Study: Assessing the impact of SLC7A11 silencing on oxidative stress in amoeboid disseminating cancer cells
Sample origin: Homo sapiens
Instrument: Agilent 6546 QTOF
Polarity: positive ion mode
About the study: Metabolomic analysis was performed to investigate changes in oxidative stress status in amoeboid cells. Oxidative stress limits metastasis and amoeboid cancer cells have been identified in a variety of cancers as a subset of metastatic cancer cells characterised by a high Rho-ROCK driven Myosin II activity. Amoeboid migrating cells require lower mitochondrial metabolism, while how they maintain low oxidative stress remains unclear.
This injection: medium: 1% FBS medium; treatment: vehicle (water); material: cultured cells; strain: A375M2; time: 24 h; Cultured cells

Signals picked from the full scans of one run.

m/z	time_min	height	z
189.934	2.77	7.5e3	-
221.956	2.77	7.2e3	-
464.847	2.77	6.7e3	-
309.888	2.77	6.5e3	-
364.891	2.77	6.5e3	-
249.907	2.77	6.3e3	2
244.945	2.77	6.2e3	-
201.918	2.77	5.6e3	-
102.943	2.79	3.6e4	-
220.922	2.79	9.2e3	-
288.896	2.79	9.0e3	-
336.894	2.79	8.7e3	-
258.919	2.79	8.5e3	-
115.956	2.79	6.6e3	-
318.885	2.79	6.6e3	1
209.925	2.80	1.7e4	-
111.459	2.80	1.4e4	-
162.920	2.80	7.5e3	-
104.940	2.80	7.1e3	-
103.943	2.80	5.9e3	-
267.915	2.82	2.3e4	-
100.963	2.82	2.2e4	-
200.937	2.82	2.0e4	-
266.926	2.82	1.6e4	1
120.953	2.82	1.2e4	-
101.953	2.82	1.1e4	-
210.921	2.82	1.0e4	-
124.961	2.82	5.8e3	-
200.920	2.84	1.1e4	-
243.912	2.84	1.1e4	2
131.472	2.84	8.9e3	-
119.964	2.84	8.3e3	-
244.910	2.84	7.9e3	2
308.891	2.84	7.1e3	2
180.939	2.84	6.8e3	-
269.914	2.84	6.8e3	-
307.941	2.85	1.9e4	1
334.889	2.85	1.0e4	-
145.446	2.85	8.3e3	-
238.920	2.85	6.1e3	-
